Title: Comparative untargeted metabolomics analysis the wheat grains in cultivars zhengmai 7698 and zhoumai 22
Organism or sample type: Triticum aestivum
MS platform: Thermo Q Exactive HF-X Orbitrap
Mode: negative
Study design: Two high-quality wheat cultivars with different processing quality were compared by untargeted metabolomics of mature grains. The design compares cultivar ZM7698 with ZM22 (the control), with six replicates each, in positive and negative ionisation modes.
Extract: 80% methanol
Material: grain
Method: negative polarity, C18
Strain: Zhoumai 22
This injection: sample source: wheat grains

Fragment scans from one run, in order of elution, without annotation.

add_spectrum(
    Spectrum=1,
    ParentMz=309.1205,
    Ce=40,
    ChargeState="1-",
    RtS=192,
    peak_list=[(59.0128, 52), (69.0027, 22), (146.0827, 39), (309.1175, 100)]
)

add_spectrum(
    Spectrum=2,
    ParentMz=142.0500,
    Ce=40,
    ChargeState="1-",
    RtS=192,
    peak_list=[(50.0256, 85), (52.1907, 92), (54.4546, 76), (62.4009, 95), (78.4830, 89), (83.3231, 80), (103.2962, 100), (103.4063, 99)]
)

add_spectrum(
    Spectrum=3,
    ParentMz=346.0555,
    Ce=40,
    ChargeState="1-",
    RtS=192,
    peak_list=[(61.9185, 17), (78.9578, 100), (96.9687, 18), (211.0020, 26), (300.9893, 42)]
)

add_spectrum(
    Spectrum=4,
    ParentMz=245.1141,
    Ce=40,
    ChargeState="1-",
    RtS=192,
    peak_list=[(103.0530, 55), (117.1320, 48), (129.1038, 69), (130.0878, 62), (176.9007, 93), (245.1166, 100)]
)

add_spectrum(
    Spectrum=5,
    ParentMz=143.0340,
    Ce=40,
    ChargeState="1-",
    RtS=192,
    peak_list=[(62.4111, 100), (74.2036, 69), (98.2785, 72)]
)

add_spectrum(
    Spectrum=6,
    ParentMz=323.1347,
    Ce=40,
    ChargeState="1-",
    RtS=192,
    peak_list=[(57.0287, 36), (59.0128, 78), (66.0717, 35), (76.9092, 38), (78.9582, 77), (89.0239, 40), (132.0751, 47), (143.0351, 48), (148.0494, 46), (186.9297, 59), (232.1449, 43), (300.9788, 100)]
)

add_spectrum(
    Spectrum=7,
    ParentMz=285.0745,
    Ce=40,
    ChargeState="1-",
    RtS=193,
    peak_list=[(82.8757, 98), (110.9096, 99), (129.8585, 86), (153.1853, 95), (214.9227, 100)]
)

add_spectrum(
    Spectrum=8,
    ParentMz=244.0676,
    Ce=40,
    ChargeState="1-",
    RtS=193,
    peak_list=[(71.9610, 13), (115.8467, 12), (130.0873, 13), (166.1673, 12), (175.9608, 15), (188.0790, 15), (215.8816, 100), (215.9071, 22), (216.0751, 53), (240.2883, 11), (244.0713, 44)]
)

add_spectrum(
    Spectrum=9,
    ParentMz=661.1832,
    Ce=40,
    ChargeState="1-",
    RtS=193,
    peak_list=[(53.0054, 7), (214.9787, 100), (241.8587, 8), (300.9764, 15), (354.8882, 8), (480.9913, 9)]
)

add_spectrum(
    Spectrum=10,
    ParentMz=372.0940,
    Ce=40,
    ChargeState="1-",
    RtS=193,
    peak_list=[(85.8843, 10), (165.1414, 9), (214.1959, 45), (214.2223, 100), (224.9912, 10), (233.1890, 9), (261.1241, 12), (300.9815, 39), (328.7876, 11)]
)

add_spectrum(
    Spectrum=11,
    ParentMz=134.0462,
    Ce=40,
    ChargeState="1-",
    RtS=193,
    peak_list=[(50.2956, 64), (52.3186, 61), (62.3559, 93), (71.6516, 64), (73.9650, 67), (113.5996, 66), (134.0474, 100)]
)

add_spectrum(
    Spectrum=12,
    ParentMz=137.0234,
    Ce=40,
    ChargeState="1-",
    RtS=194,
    peak_list=[(62.4138, 100), (62.4169, 72), (70.5686, 62), (84.7887, 58), (90.6736, 61), (101.1467, 55), (112.3681, 58), (113.1357, 70)]
)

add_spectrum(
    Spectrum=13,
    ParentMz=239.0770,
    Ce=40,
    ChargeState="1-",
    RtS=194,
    peak_list=[(58.9645, 26), (78.9583, 35), (102.9565, 100), (136.0739, 33), (193.9227, 36), (210.8968, 51)]
)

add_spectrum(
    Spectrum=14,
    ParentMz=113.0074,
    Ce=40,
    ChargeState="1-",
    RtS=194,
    peak_list=[(53.9634, 85), (76.0848, 100), (88.0884, 78), (97.9899, 91)]
)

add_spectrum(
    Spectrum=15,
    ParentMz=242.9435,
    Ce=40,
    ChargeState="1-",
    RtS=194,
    peak_list=[(87.0088, 5), (116.0496, 3), (118.9668, 16), (141.0621, 4), (146.9601, 86), (174.9552, 100)]
)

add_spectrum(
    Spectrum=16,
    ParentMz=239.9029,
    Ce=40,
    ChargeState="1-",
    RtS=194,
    peak_list=[(103.9196, 12), (108.0430, 8), (143.8521, 9), (166.9102, 12), (181.8970, 57), (183.9127, 100), (215.8902, 9), (218.1628, 55)]
)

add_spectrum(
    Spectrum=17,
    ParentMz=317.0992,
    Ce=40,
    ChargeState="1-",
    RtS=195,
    peak_list=[(89.0242, 39), (112.9846, 100), (120.8472, 15), (128.9950, 15), (177.0001, 14), (203.0543, 18), (219.9058, 25), (219.9309, 38), (258.1472, 15), (301.0016, 18)]
)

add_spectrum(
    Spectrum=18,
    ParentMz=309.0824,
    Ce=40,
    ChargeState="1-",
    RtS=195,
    peak_list=[(59.0129, 90), (72.9929, 56), (146.0833, 100), (300.9728, 99), (301.0066, 79)]
)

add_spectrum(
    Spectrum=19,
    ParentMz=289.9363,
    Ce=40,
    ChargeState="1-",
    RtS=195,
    peak_list=[(59.0731, 78), (61.9878, 89), (65.9279, 89), (161.9624, 96), (216.2599, 79), (261.8939, 100)]
)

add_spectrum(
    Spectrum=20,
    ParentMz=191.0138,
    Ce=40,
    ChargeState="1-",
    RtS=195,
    peak_list=[(57.0333, 3), (58.9577, 8), (85.0282, 17), (87.0075, 26), (87.9240, 15), (102.9475, 100), (103.9202, 3), (111.0075, 71), (129.0183, 4), (146.8974, 4), (146.9375, 44), (162.8946, 5), (170.9868, 4)]
)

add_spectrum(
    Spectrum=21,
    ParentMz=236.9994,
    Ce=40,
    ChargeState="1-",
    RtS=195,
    peak_list=[(71.0344, 22), (103.9197, 39), (115.0036, 43), (120.9965, 65), (132.9906, 42), (152.9974, 50), (219.9688, 100)]
)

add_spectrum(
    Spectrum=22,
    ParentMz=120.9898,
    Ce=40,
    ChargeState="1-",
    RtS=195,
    peak_list=[(66.6563, 82), (74.6115, 100), (77.0605, 95), (86.0745, 91)]
)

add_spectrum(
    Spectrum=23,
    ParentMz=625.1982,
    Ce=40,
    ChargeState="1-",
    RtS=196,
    peak_list=[(159.2036, 57), (300.9811, 100), (376.1598, 59), (398.9070, 54), (433.6977, 58)]
)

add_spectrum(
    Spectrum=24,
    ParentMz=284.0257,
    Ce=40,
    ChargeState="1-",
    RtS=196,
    peak_list=[(98.9556, 34), (114.9516, 54), (142.9470, 53), (256.0315, 100)]
)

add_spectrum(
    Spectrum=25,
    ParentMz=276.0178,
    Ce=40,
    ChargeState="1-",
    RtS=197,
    peak_list=[(102.9480, 29), (103.9201, 7), (116.8637, 7), (128.0718, 10), (130.0875, 7), (181.8988, 8), (186.0216, 100), (204.0343, 13), (216.9447, 29), (216.9718, 19), (225.8513, 7), (230.0148, 19), (232.0297, 16), (248.0228, 56)]
)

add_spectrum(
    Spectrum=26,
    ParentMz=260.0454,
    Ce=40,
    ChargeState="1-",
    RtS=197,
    peak_list=[(130.0862, 62), (157.9527, 7), (168.8397, 8), (230.0382, 21), (232.0537, 21), (260.0452, 100)]
)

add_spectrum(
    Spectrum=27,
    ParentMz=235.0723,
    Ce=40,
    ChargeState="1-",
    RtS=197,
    peak_list=[(115.8714, 58), (148.0408, 100), (175.1374, 63), (183.9185, 56), (216.9223, 68), (235.0746, 61)]
)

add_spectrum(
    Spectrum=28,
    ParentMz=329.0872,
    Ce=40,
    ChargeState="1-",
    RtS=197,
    peak_list=[(61.9876, 100), (71.0131, 45), (101.0237, 44), (122.0371, 33), (167.0360, 37), (167.1397, 33), (198.9392, 37), (300.9741, 46), (301.0082, 38)]
)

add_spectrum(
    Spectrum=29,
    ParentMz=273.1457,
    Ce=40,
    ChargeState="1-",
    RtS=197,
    peak_list=[(57.1109, 15), (82.7019, 12), (184.0622, 28), (210.5400, 13), (216.6247, 20), (221.6097, 41), (221.6314, 15), (227.0662, 100)]
)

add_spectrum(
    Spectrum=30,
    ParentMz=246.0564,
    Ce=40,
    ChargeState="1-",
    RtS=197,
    peak_list=[(98.9088, 46), (148.0952, 43), (158.0777, 100), (161.9195, 41), (202.0692, 83), (242.1235, 55)]
)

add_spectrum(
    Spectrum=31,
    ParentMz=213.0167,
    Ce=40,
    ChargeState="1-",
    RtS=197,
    peak_list=[(60.0594, 33), (87.0083, 79), (111.0200, 100), (114.0559, 37), (118.9281, 32), (124.9495, 43), (144.9919, 54), (150.9162, 52), (168.9407, 48)]
)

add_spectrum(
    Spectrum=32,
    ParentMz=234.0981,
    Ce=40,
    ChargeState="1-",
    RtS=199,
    peak_list=[(50.9280, 11), (60.9833, 11), (88.0369, 13), (92.0484, 12), (101.9238, 19), (158.0838, 19), (163.9732, 13), (215.9185, 40), (215.9468, 100), (234.0987, 66)]
)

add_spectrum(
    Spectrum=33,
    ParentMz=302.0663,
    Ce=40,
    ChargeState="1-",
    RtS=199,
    peak_list=[(67.9815, 75), (118.0339, 82), (137.0510, 84), (302.0702, 100)]
)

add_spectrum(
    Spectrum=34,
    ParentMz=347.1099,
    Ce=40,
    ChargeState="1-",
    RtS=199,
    peak_list=[(59.9362, 14), (172.0622, 18), (216.0046, 100), (300.9789, 31), (347.1104, 69)]
)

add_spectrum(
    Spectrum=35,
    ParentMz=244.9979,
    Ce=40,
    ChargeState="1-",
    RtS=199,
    peak_list=[(58.7424, 21), (66.5075, 21), (75.6090, 21), (116.0719, 27), (158.9987, 24), (218.5885, 100), (218.6147, 40), (235.3781, 26)]
)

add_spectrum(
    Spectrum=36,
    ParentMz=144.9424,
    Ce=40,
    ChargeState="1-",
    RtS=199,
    peak_list=[(62.2522, 48), (62.3733, 100)]
)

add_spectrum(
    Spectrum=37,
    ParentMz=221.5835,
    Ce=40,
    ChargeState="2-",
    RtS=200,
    peak_list=[(66.3944, 19), (84.7115, 16), (92.9948, 26), (95.0150, 18), (174.9205, 53), (191.0006, 24), (192.6472, 16), (192.9280, 100), (202.9140, 17), (206.0235, 27), (218.0384, 16), (218.0530, 15), (309.4154, 16), (329.1532, 17)]
)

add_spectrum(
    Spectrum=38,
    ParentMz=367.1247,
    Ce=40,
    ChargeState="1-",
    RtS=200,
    peak_list=[(90.0962, 46), (152.8199, 45), (157.8674, 42), (207.1051, 50), (294.3222, 53), (301.0081, 81), (367.1291, 100)]
)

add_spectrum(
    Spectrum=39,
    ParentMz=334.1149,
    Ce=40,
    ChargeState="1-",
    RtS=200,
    peak_list=[(54.0846, 34), (112.0401, 68), (150.0416, 56), (266.0919, 53), (288.0063, 51), (300.9681, 57), (301.0045, 100), (318.0016, 38)]
)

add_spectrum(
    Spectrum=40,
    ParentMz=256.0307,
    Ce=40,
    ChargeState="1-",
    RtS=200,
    peak_list=[(58.9551, 14), (114.9516, 29), (121.8413, 14), (217.1288, 100), (219.8480, 51), (233.1118, 17)]
)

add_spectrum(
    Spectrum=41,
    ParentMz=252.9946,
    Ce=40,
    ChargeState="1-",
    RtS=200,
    peak_list=[(178.0446, 43), (195.0301, 46), (206.9923, 100), (218.0878, 49)]
)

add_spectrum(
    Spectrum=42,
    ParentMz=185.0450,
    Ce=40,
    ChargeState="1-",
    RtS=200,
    peak_list=[(56.9089, 24), (78.9587, 23), (97.9607, 21), (116.9283, 41), (140.8989, 100), (140.9439, 36), (140.9605, 60), (141.0921, 56), (156.8960, 93), (156.9559, 99), (164.9977, 46)]
)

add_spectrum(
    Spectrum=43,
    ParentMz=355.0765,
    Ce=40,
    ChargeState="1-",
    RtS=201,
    peak_list=[(103.0040, 30), (215.1845, 100), (215.2285, 36), (300.9980, 69)]
)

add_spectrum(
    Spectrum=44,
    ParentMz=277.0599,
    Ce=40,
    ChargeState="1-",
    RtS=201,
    peak_list=[(50.5456, 9), (50.6055, 10), (55.3680, 9), (55.4784, 9), (62.3986, 14), (80.8794, 10), (187.0262, 18), (215.6113, 100), (249.0264, 15)]
)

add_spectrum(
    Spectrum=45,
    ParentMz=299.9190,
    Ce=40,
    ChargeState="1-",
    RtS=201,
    peak_list=[(88.7024, 26), (98.3317, 26), (137.2969, 30), (151.5358, 28), (187.9437, 46), (218.3498, 73), (218.3757, 100), (231.9337, 46)]
)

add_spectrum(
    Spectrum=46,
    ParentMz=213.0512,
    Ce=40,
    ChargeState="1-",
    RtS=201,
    peak_list=[(50.9290, 53), (87.0081, 98), (111.0196, 100), (114.0550, 94), (124.9491, 69), (127.0011, 62), (144.9917, 57), (150.9154, 86), (168.9402, 79), (213.0547, 76)]
)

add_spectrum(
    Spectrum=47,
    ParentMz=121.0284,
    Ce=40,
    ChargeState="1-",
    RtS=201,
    peak_list=[(62.4652, 9), (62.4683, 8), (80.3594, 6), (100.9710, 5), (112.1991, 5), (121.0285, 100)]
)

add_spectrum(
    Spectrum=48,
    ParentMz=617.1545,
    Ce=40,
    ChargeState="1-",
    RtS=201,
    peak_list=[(95.9524, 44), (112.8528, 48), (232.0369, 57), (237.8901, 49), (300.9746, 100), (301.0064, 53)]
)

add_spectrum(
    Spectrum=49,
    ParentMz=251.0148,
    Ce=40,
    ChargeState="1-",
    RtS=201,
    peak_list=[(137.0220, 12), (148.9863, 7), (183.0268, 43), (214.1259, 100), (222.9234, 10), (251.0186, 10)]
)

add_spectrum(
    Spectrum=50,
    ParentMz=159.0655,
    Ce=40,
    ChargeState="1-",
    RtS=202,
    peak_list=[(68.9952, 3), (70.9977, 8), (73.0284, 5), (86.9926, 11), (99.0085, 4), (102.9876, 31), (114.9878, 10), (129.0180, 6), (130.9826, 100), (159.0677, 4)]
)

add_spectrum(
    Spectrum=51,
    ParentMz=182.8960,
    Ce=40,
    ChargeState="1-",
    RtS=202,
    peak_list=[(71.0130, 11), (94.9158, 29), (109.0483, 11), (115.0400, 22), (116.9957, 13), (121.0273, 11), (124.0155, 34), (137.0211, 100), (138.9072, 18), (138.9654, 17), (139.0402, 13), (139.0587, 30), (152.9835, 10), (168.0056, 44)]
)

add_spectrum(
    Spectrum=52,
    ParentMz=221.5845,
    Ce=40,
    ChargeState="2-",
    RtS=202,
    peak_list=[(90.0343, 14), (92.9955, 20), (101.0243, 23), (103.9201, 15), (112.3754, 13), (131.7744, 15), (174.9199, 35), (192.9280, 100), (202.9161, 15), (206.0252, 19), (213.2742, 13), (218.0307, 15), (218.0784, 16), (300.9886, 13)]
)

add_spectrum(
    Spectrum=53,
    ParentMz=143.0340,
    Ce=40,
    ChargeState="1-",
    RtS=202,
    peak_list=[(53.7780, 100), (73.7200, 88), (73.8019, 98), (75.2558, 85), (111.5322, 86)]
)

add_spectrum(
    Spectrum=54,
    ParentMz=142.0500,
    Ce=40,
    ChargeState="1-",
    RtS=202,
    peak_list=[(70.9045, 98), (71.9451, 94), (72.9509, 90), (95.8605, 100), (135.0605, 100)]
)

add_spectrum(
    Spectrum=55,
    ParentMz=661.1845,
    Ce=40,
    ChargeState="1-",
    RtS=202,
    peak_list=[(121.8599, 8), (215.9192, 100), (231.7654, 8), (300.9773, 19), (301.0115, 11), (355.1886, 10), (542.6534, 9), (628.7524, 11)]
)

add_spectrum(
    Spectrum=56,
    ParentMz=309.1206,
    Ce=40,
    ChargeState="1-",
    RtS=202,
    peak_list=[(59.0130, 29), (101.0246, 19), (146.0831, 35), (230.7754, 16), (255.0383, 17), (300.9738, 68), (301.0152, 42), (309.1180, 100)]
)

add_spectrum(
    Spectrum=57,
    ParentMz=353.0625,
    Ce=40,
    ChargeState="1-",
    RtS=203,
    peak_list=[(98.0190, 28), (160.8424, 26), (295.1052, 35), (300.9842, 100), (353.0644, 31)]
)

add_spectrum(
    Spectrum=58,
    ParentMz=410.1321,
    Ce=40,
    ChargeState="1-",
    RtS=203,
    peak_list=[(76.9622, 10), (143.0353, 28), (173.8278, 13), (215.0786, 50), (215.1050, 100), (291.8476, 13), (301.0025, 36), (388.0941, 12)]
)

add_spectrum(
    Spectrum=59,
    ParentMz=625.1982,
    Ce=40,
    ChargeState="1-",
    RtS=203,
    peak_list=[(98.0299, 46), (139.8229, 40), (206.8685, 50), (300.9966, 100), (335.1259, 42)]
)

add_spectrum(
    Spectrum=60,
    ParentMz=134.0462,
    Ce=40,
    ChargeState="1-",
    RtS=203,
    peak_list=[(50.2019, 54), (50.6987, 57), (51.2311, 54), (52.4313, 61), (53.6169, 51), (69.9964, 51), (77.8108, 56), (134.0467, 100)]
)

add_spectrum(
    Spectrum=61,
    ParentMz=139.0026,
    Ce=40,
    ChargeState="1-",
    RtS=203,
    peak_list=[(51.3319, 81), (62.3655, 100), (70.5163, 79), (122.7796, 78)]
)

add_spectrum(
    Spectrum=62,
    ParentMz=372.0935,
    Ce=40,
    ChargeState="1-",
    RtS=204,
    peak_list=[(122.0245, 56), (249.0646, 61), (259.8752, 31), (300.9937, 100), (372.0985, 63)]
)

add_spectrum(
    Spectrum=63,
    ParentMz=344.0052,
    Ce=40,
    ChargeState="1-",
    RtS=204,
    peak_list=[(50.7089, 10), (62.3855, 11), (81.5367, 11), (97.8650, 10), (104.6377, 10), (216.4742, 100), (294.3773, 11), (300.9943, 25), (312.4267, 12)]
)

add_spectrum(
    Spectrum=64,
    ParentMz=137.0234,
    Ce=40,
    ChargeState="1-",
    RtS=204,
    peak_list=[(50.1687, 82), (60.3277, 86), (62.3768, 100)]
)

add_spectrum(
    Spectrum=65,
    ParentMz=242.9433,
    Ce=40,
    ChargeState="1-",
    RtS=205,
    peak_list=[(118.9663, 14), (146.9603, 75), (165.1873, 3), (174.9555, 100)]
)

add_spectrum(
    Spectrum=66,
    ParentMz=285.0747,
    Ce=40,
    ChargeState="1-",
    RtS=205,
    peak_list=[(85.0088, 100), (102.0950, 83), (204.2065, 99), (274.2948, 97)]
)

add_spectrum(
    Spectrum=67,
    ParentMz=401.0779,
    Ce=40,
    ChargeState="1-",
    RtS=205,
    peak_list=[(50.9921, 52), (88.0005, 42), (135.0315, 100), (174.0876, 52)]
)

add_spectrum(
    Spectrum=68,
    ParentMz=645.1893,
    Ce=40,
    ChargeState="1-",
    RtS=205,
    peak_list=[(51.0618, 12), (71.9043, 15), (179.0807, 15), (217.8893, 100), (249.7503, 18), (300.9929, 31), (462.8433, 18), (529.2471, 13), (542.3798, 15), (645.1884, 23)]
)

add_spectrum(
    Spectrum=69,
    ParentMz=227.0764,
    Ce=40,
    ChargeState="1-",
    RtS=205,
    peak_list=[(78.9581, 9), (94.0288, 48), (114.9883, 7), (130.9828, 50), (136.0403, 9), (136.9331, 9), (152.9184, 24), (158.9777, 52), (164.9275, 15), (180.9139, 36), (180.9931, 14), (181.0726, 27), (184.0607, 100), (217.8799, 10)]
)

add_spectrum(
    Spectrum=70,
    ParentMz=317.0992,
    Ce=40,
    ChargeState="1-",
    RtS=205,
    peak_list=[(89.0239, 61), (112.9844, 100), (113.1489, 16), (180.9739, 18), (215.7738, 29)]
)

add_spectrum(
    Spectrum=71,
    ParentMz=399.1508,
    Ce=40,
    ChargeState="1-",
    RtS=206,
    peak_list=[(59.0131, 58), (232.9727, 63), (300.9958, 100), (399.1517, 87)]
)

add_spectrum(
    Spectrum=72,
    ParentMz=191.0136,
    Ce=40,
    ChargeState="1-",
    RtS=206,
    peak_list=[(58.9577, 6), (85.0283, 14), (87.0076, 23), (87.9241, 12), (102.9476, 100), (111.0076, 64), (129.0182, 5), (146.8982, 6), (146.9377, 43), (162.8927, 5), (170.9871, 3)]
)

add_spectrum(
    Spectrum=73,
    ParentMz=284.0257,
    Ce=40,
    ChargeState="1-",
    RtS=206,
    peak_list=[(84.0783, 10), (98.9561, 28), (114.9515, 41), (142.9453, 45), (228.0376, 19), (245.2273, 10), (256.0301, 100)]
)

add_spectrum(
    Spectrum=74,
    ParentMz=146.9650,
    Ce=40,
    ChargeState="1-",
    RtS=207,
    peak_list=[(62.3604, 100), (75.0424, 72), (77.7441, 86), (88.6394, 91), (103.4148, 71), (144.3197, 72)]
)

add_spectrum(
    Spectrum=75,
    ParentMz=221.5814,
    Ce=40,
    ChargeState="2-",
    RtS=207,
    peak_list=[(53.2645, 13), (59.0130, 15), (62.4103, 13), (66.8874, 13), (92.9950, 26), (101.0237, 17), (173.5437, 14), (174.9199, 43), (176.9356, 15), (192.9283, 100), (201.9819, 15), (204.9684, 13), (206.0232, 22), (218.0779, 17)]
)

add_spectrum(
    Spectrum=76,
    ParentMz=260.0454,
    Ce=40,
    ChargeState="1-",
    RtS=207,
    peak_list=[(118.9667, 10), (130.0864, 72), (215.9739, 12), (217.8131, 29), (217.8396, 19), (230.0382, 24), (232.0520, 16), (260.0456, 100)]
)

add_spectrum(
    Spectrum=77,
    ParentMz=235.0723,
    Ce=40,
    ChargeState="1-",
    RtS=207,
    peak_list=[(109.9025, 27), (129.0194, 30), (130.9948, 28), (144.0449, 27), (148.0408, 40), (170.9877, 27), (216.9217, 26), (235.0748, 100)]
)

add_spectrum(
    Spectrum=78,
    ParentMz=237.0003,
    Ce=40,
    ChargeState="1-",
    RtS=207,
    peak_list=[(115.0028, 53), (120.9963, 100), (152.9980, 80)]
)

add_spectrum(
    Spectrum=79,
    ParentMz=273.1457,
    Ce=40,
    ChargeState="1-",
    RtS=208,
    peak_list=[(129.8918, 9), (171.8336, 10), (176.8994, 9), (183.8452, 10), (184.0627, 22), (185.7826, 11), (213.0339, 11), (227.0665, 100)]
)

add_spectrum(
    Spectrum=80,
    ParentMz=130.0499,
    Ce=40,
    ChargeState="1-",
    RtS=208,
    peak_list=[(52.4585, 60), (55.3473, 57), (62.3774, 100), (62.5008, 62), (76.0801, 57), (81.7212, 58), (108.6334, 69), (125.5692, 65)]
)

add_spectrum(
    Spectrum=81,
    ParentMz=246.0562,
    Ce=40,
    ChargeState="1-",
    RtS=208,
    peak_list=[(62.4017, 17), (66.1631, 10), (68.7684, 9), (111.3375, 10), (158.0773, 22), (202.0684, 31), (215.2899, 28), (215.3159, 100)]
)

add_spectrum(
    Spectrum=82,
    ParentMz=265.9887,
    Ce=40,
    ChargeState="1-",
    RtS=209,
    peak_list=[(107.0360, 3), (133.0160, 5), (134.0462, 100), (150.0414, 16), (218.8956, 10), (219.9827, 7)]
)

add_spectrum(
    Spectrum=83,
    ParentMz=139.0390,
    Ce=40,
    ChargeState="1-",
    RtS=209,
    peak_list=[(54.3784, 77), (57.8748, 100), (75.0192, 100), (87.1060, 84)]
)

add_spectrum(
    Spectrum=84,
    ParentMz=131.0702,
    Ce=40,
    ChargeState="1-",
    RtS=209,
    peak_list=[(52.7980, 77), (58.9646, 79), (59.7790, 74), (62.0393, 81), (62.3902, 76), (65.0647, 76), (72.1868, 85), (75.6282, 77), (90.7462, 100)]
)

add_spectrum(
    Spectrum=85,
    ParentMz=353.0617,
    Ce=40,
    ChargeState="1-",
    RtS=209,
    peak_list=[(59.0129, 50), (94.9710, 33), (137.8707, 37), (159.0697, 41), (215.1869, 49), (215.2344, 53), (239.1482, 35), (295.1088, 100)]
)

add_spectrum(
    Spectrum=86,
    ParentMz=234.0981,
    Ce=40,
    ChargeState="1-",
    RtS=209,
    peak_list=[(85.9299, 11), (158.0835, 27), (204.0881, 11), (219.8059, 58), (234.0983, 100)]
)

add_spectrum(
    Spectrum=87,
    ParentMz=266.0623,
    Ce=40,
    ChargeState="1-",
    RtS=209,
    peak_list=[(107.0361, 4), (133.0159, 6), (134.0462, 100), (150.0411, 18), (219.8477, 4), (219.9858, 6), (237.9951, 4)]
)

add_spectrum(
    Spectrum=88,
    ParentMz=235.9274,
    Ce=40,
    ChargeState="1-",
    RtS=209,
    peak_list=[(66.9224, 20), (78.0166, 27), (104.9210, 23), (104.9951, 27), (115.0033, 51), (120.9963, 100), (132.9903, 59), (140.0597, 25), (152.9971, 35), (173.0045, 30)]
)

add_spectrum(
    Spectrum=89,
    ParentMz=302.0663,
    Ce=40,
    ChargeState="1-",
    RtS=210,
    peak_list=[(55.9675, 18), (100.1254, 19), (134.0479, 36), (219.8074, 100)]
)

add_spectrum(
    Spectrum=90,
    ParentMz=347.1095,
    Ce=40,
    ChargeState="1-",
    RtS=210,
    peak_list=[(70.0291, 9), (155.0465, 11), (172.0629, 29), (245.0795, 14), (300.9838, 26), (347.1104, 100)]
)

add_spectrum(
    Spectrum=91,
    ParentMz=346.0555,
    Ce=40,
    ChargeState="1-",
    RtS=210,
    peak_list=[(78.9585, 100), (134.0478, 35), (301.0061, 28), (333.9449, 27), (346.0604, 71)]
)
